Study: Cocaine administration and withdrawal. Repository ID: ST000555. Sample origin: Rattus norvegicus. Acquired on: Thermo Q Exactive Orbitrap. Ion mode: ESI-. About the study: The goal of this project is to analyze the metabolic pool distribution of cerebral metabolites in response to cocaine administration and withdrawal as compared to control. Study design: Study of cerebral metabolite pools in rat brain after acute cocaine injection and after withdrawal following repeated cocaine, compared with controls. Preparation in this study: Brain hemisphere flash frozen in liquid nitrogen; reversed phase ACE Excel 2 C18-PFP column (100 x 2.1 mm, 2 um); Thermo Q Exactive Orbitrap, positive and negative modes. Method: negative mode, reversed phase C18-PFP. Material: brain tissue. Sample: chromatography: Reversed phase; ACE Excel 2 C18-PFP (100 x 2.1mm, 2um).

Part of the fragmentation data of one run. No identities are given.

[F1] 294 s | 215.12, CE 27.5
mz <- c(169.11, 179.07, 195.09, 197.04)
intensity <- c(36, 7, 5, 100)

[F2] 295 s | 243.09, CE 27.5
mz <- c(110.98, 128.28, 128.96, 130.04, 131.14, 196.14, 197.08, 198.12, 212.89, 224.12, 225.11)
intensity <- c(6, 4, 65, 52, 8, 8, 26, 7, 6, 100, 46)

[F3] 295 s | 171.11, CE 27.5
mz <- c(127.11, 153.03, 171.06)
intensity <- c(1, 1, 100)

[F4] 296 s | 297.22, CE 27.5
mz <- c(151.11, 179.04, 225.11, 253.09, 269.16)
intensity <- c(100, 4, 51, 5, 5)

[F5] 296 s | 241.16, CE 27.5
mz <- c(113.01, 127.02, 128.42, 129.09, 184.12, 197.17, 223.08, 224.15)
intensity <- c(45, 100, 6, 19, 8, 7, 70, 5)

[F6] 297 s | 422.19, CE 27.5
mz <- c(123.98, 202.96, 232.08, 256.01, 314.18, 316.14, 317.17)
intensity <- c(42, 20, 19, 31, 5, 100, 14)

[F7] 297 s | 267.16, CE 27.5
mz <- c(121.18, 157.12, 167.04, 169.07, 179.16, 180.21, 180.99, 195.07, 205.14, 208.94, 223.17, 224.07, 247.95, 249.24)
intensity <- c(7, 34, 14, 16, 100, 16, 25, 11, 17, 9, 69, 15, 15, 81)

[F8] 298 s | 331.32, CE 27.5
mz <- c(313.30, 314.26, 331.37)
intensity <- c(100, 21, 4)

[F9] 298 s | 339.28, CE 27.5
mz <- c(183.02, 221.16, 265.18, 277.25, 278.18, 295.24, 321.22, 322.26)
intensity <- c(4, 5, 29, 100, 22, 5, 42, 7)

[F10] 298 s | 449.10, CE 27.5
mz <- c(243.05, 355.25, 385.14, 386.28, 404.32, 430.98)
intensity <- c(20, 6, 100, 21, 5, 7)

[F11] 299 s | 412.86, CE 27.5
mz <- c(369.00)
intensity <- c(100)

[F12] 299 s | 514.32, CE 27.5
mz <- c(351.23, 353.30, 354.32, 369.88, 371.38, 412.41, 414.54, 432.49, 451.35, 469.13, 470.25, 496.39, 497.37, 514.38)
intensity <- c(2, 7, 2, 2, 4, 2, 2, 2, 2, 2, 3, 11, 2, 100)

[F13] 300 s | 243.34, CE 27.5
mz <- c(96.99, 99.07, 127.03, 197.11, 198.19, 207.13, 223.16, 224.18, 225.12, 243.13)
intensity <- c(6, 8, 15, 100, 14, 16, 17, 17, 23, 7)

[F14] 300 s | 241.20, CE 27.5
mz <- c(82.95, 139.13, 157.05, 197.18, 223.11, 224.18)
intensity <- c(12, 4, 25, 15, 100, 8)

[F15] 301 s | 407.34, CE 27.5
mz <- c(251.26, 289.23, 325.26, 327.33, 328.41, 343.26, 344.43, 345.31, 346.24, 353.23, 371.22, 389.21)
intensity <- c(6, 12, 6, 13, 4, 83, 22, 100, 25, 15, 12, 8)

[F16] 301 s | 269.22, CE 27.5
mz <- c(169.05, 171.12, 197.17, 223.16, 251.19, 252.22)
intensity <- c(36, 7, 8, 10, 100, 9)

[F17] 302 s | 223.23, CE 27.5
mz <- c(96.03, 123.92, 141.06, 195.12, 205.16, 223.08)
intensity <- c(18, 14, 100, 9, 8, 5)

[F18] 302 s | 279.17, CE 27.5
mz <- c(233.14, 234.17, 235.25, 261.06, 262.12)
intensity <- c(95, 7, 4, 100, 4)

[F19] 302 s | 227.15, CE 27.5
mz <- c(99.05, 127.03, 181.21, 183.04, 209.12, 210.20, 212.16)
intensity <- c(4, 50, 54, 98, 100, 6, 7)

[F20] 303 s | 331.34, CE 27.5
mz <- c(313.29, 314.25, 331.30)
intensity <- c(100, 23, 5)

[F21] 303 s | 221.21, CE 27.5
mz <- c(177.08, 203.10)
intensity <- c(100, 9)

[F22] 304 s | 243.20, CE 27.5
mz <- c(141.07, 197.07, 198.13, 207.13, 223.09, 225.13)
intensity <- c(13, 100, 8, 8, 8, 11)

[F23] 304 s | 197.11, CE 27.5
mz <- c(83.06, 152.98, 165.05, 179.18, 197.09)
intensity <- c(1, 1, 1, 16, 100)

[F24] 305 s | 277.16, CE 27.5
mz <- c(205.11, 233.16)
intensity <- c(41, 100)

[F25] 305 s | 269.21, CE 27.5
mz <- c(127.04, 139.10, 141.11, 155.06, 156.99, 223.32, 225.18, 226.24, 250.45, 251.21, 252.21, 269.29)
intensity <- c(11, 35, 27, 15, 26, 8, 100, 17, 7, 75, 12, 7)

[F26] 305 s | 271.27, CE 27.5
mz <- c(183.14, 209.21, 211.34, 225.19, 226.22, 227.16, 252.28, 253.16, 254.34, 269.19, 271.22)
intensity <- c(5, 5, 19, 83, 26, 5, 19, 100, 18, 4, 4)

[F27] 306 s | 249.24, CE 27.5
mz <- c(205.21, 206.16)
intensity <- c(100, 9)

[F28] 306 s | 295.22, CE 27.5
mz <- c(183.06, 185.03, 186.04, 188.89, 209.24, 237.19, 251.15, 276.34, 277.22, 278.22)
intensity <- c(6, 62, 4, 10, 4, 5, 8, 6, 100, 12)

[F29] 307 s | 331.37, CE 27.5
mz <- c(313.39, 314.27)
intensity <- c(100, 14)

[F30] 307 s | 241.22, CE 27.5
mz <- c(141.04)
intensity <- c(100)

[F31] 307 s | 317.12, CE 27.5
mz <- c(273.13)
intensity <- c(100)

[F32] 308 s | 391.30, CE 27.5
mz <- c(334.28, 346.01, 373.28, 374.36)
intensity <- c(4, 4, 100, 26)

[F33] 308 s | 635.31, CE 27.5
mz <- c(245.18, 307.02, 407.32, 408.35, 463.28, 481.31, 482.32, 543.15)
intensity <- c(10, 7, 100, 15, 7, 27, 5, 11)

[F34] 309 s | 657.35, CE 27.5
mz <- c(245.11, 253.16, 328.94, 403.17, 481.24, 482.28, 565.27, 566.36)
intensity <- c(36, 11, 48, 7, 100, 21, 51, 9)

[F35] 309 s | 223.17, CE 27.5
mz <- c(205.08, 223.24)
intensity <- c(100, 23)

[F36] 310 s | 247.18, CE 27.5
mz <- c(149.09, 203.16)
intensity <- c(9, 100)

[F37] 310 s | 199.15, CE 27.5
mz <- c(181.17, 199.14)
intensity <- c(1, 100)

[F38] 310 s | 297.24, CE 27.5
mz <- c(168.98, 185.07, 186.10, 197.07, 279.18, 280.24)
intensity <- c(12, 100, 5, 6, 73, 10)

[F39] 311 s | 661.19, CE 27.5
mz <- c(245.01, 306.91, 433.24, 434.29, 489.32, 507.38, 569.29)
intensity <- c(6, 6, 100, 12, 10, 22, 10)

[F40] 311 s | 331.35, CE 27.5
mz <- c(279.23, 313.27, 314.25, 331.25)
intensity <- c(5, 100, 20, 4)

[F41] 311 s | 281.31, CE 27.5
mz <- c(162.96, 206.76, 221.07, 233.11, 234.72, 236.05, 237.11, 247.09, 248.37, 251.26, 261.91, 263.24, 264.11, 281.21)
intensity <- c(16, 77, 9, 6, 4, 8, 26, 10, 7, 9, 8, 100, 15, 63)

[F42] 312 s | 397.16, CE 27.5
mz <- c(287.10, 341.16, 353.25, 355.23, 369.09, 370.17, 397.11)
intensity <- c(8, 6, 8, 6, 100, 26, 4)

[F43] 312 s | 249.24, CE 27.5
mz <- c(151.13, 205.16, 231.21)
intensity <- c(6, 100, 15)

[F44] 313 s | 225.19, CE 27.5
mz <- c(207.21, 225.16)
intensity <- c(4, 100)

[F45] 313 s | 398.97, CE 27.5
mz <- c(150.95, 221.21, 331.32, 336.30, 340.17, 341.25, 354.11, 355.20, 369.27, 370.22, 371.19, 380.11, 381.26, 397.16)
intensity <- c(13, 15, 16, 9, 6, 22, 28, 37, 11, 100, 15, 12, 9, 9)

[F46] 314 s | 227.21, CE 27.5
mz <- c(208.19, 209.25, 227.13)
intensity <- c(83, 7, 100)

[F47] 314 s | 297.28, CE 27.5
mz <- c(139.07, 155.05, 169.93, 183.01, 183.98, 197.95, 212.05, 225.12, 233.26, 251.39, 253.19, 254.24, 279.15, 297.17)
intensity <- c(20, 15, 4, 100, 39, 8, 4, 6, 7, 5, 82, 14, 4, 24)

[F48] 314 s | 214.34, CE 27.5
mz <- c(195.12, 214.24)
intensity <- c(9, 100)

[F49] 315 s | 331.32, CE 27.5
mz <- c(313.25, 314.27, 331.24)
intensity <- c(100, 24, 5)

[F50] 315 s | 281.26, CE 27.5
mz <- c(82.06, 96.89, 237.33, 246.13, 261.18, 263.22, 264.23, 281.33)
intensity <- c(4, 7, 11, 4, 7, 100, 16, 74)

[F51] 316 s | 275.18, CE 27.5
mz <- c(177.10, 231.15, 257.21)
intensity <- c(12, 100, 6)

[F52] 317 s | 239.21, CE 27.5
mz <- c(82.91, 221.14, 222.24, 239.12)
intensity <- c(1, 13, 2, 100)

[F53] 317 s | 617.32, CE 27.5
mz <- c(222.92, 241.00, 257.26, 258.24, 301.24, 302.30, 314.98, 315.98, 333.03, 437.22, 438.24)
intensity <- c(8, 43, 25, 5, 100, 14, 73, 7, 4, 96, 20)

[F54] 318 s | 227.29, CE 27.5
mz <- c(209.12, 210.22, 227.18)
intensity <- c(2, 1, 100)

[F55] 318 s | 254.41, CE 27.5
mz <- c(169.34, 183.23, 193.12, 195.29, 197.30, 211.21, 217.30, 233.36, 234.39, 235.45, 238.11, 239.21, 254.43)
intensity <- c(4, 5, 3, 6, 6, 6, 4, 18, 36, 9, 37, 11, 100)

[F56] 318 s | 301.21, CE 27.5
mz <- c(203.09, 257.18)
intensity <- c(4, 100)

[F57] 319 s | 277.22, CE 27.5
mz <- c(179.06, 233.23, 234.35, 259.11, 260.19, 275.22)
intensity <- c(6, 100, 8, 30, 5, 4)

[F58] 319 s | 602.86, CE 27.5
mz <- c(257.26, 277.24, 278.25, 301.21, 302.31, 544.60)
intensity <- c(32, 84, 12, 100, 8, 5)

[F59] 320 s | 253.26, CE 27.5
mz <- c(95.15, 127.01, 235.23, 236.22, 253.17)
intensity <- c(1, 1, 17, 4, 100)

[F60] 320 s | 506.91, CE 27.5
mz <- c(153.04, 176.97, 227.12, 245.09, 279.34, 361.40, 365.36, 389.34, 463.55, 474.92, 476.00, 488.27, 489.49, 505.39)
intensity <- c(5, 6, 6, 6, 100, 10, 8, 15, 9, 6, 10, 13, 8, 21)

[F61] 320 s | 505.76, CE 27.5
mz <- c(251.24, 281.43, 351.30, 365.34, 376.23, 431.30, 447.56, 474.45, 475.28, 476.38, 486.14, 487.50, 488.44, 505.50)
intensity <- c(15, 13, 25, 34, 12, 18, 15, 12, 86, 26, 15, 96, 19, 100)

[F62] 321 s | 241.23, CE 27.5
mz <- c(223.27, 224.21, 241.23)
intensity <- c(6, 1, 100)

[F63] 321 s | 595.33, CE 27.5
mz <- c(241.00, 279.20, 280.21, 314.96, 415.25, 416.24)
intensity <- c(38, 100, 16, 44, 75, 10)

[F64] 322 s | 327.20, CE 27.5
mz <- c(191.19, 283.21)
intensity <- c(9, 100)

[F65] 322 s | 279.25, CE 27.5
mz <- c(259.33, 261.22, 262.28)
intensity <- c(6, 100, 11)

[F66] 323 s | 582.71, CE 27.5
mz <- c(279.18, 280.22)
intensity <- c(100, 15)

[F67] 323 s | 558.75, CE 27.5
mz <- c(427.37)
intensity <- c(100)

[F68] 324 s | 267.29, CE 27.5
mz <- c(83.14, 249.24, 250.28, 267.28)
intensity <- c(3, 52, 8, 100)

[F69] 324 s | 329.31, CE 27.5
mz <- c(231.18, 285.27, 311.19)
intensity <- c(8, 100, 5)

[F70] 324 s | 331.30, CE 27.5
mz <- c(285.33, 286.17, 287.31, 312.26, 313.29, 314.36)
intensity <- c(10, 100, 11, 5, 71, 18)

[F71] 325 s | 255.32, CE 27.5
mz <- c(224.93, 237.14, 238.08, 255.16)
intensity <- c(1, 13, 2, 100)

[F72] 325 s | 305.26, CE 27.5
mz <- c(207.21, 261.28, 285.34, 287.19, 303.23)
intensity <- c(7, 100, 7, 33, 5)

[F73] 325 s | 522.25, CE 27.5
mz <- c(435.23, 436.27)
intensity <- c(100, 6)

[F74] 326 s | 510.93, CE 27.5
mz <- c(227.56, 281.34, 282.42, 283.24, 298.30, 308.43, 309.39, 417.45, 423.33, 424.10, 453.55, 479.34, 492.91, 496.58)
intensity <- c(44, 95, 100, 33, 10, 12, 23, 13, 22, 20, 14, 17, 14, 22)

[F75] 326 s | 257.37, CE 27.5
mz <- c(237.92, 238.56, 239.27, 257.29)
intensity <- c(78, 23, 26, 100)

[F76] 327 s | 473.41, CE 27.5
mz <- c(205.16, 206.18, 267.12, 443.31, 444.34, 457.30, 458.38, 459.31, 473.35)
intensity <- c(54, 10, 15, 11, 4, 65, 56, 9, 100)

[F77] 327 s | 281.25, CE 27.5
mz <- c(96.95, 196.24, 263.13, 264.25, 281.32)
intensity <- c(5, 5, 85, 13, 100)

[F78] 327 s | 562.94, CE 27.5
mz <- c(297.48, 374.29, 417.37, 427.41, 428.48, 429.35, 430.66, 431.80, 518.51, 519.46, 531.52, 536.46, 545.34, 547.61)
intensity <- c(19, 18, 17, 28, 26, 100, 26, 16, 37, 17, 22, 17, 29, 15)

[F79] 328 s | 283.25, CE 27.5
mz <- c(262.40, 264.08, 265.06, 283.01)
intensity <- c(5, 100, 6, 28)

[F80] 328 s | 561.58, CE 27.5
mz <- c(224.07, 275.08, 295.99, 427.41, 428.29, 429.39, 430.40, 445.27, 461.47, 517.35, 519.43, 542.57)
intensity <- c(8, 11, 5, 32, 100, 38, 5, 6, 8, 13, 11, 10)

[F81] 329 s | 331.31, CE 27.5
mz <- c(287.27, 313.27, 314.37)
intensity <- c(21, 100, 25)

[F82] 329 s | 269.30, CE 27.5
mz <- c(251.21, 252.33, 269.23)
intensity <- c(45, 5, 100)

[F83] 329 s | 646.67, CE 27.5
mz <- c(263.17, 364.40, 365.38, 366.38, 390.41, 391.49, 406.46, 598.66, 614.64, 615.77, 616.70, 617.66, 627.58, 628.59)
intensity <- c(24, 37, 65, 20, 100, 30, 23, 15, 36, 16, 100, 32, 58, 30)

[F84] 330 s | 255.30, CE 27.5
mz <- c(110.94, 142.13, 195.12, 196.93, 211.13, 223.28, 226.16, 227.15, 237.07, 238.25, 239.26, 241.03, 255.14)
intensity <- c(1, 1, 1, 1, 1, 1, 1, 1, 11, 1, 1, 1, 100)

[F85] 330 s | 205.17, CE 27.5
mz <- c(189.13, 190.14, 205.09)
intensity <- c(4, 1, 100)

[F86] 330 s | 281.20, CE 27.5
mz <- c(262.67, 263.34, 264.33, 281.21)
intensity <- c(17, 100, 22, 33)

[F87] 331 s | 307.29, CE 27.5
mz <- c(287.19, 289.28, 290.29)
intensity <- c(8, 100, 27)

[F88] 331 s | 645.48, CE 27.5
mz <- c(263.37, 283.29, 347.35, 361.27, 364.38, 365.44, 390.48, 392.50, 406.44, 598.53, 614.67, 616.60, 627.54, 628.72)
intensity <- c(18, 17, 16, 24, 38, 51, 100, 13, 17, 15, 43, 94, 57, 47)

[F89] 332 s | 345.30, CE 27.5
mz <- c(313.25, 314.23, 331.29)
intensity <- c(100, 21, 6)

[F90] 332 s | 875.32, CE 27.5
mz <- c(726.64, 727.66, 728.73, 741.10, 741.72, 742.71, 743.77, 752.67, 753.59, 754.63, 811.69, 812.70)
intensity <- c(100, 49, 10, 4, 82, 45, 19, 13, 10, 4, 7, 8)

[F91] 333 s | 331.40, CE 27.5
mz <- c(313.31, 314.24, 331.25)
intensity <- c(100, 25, 5)
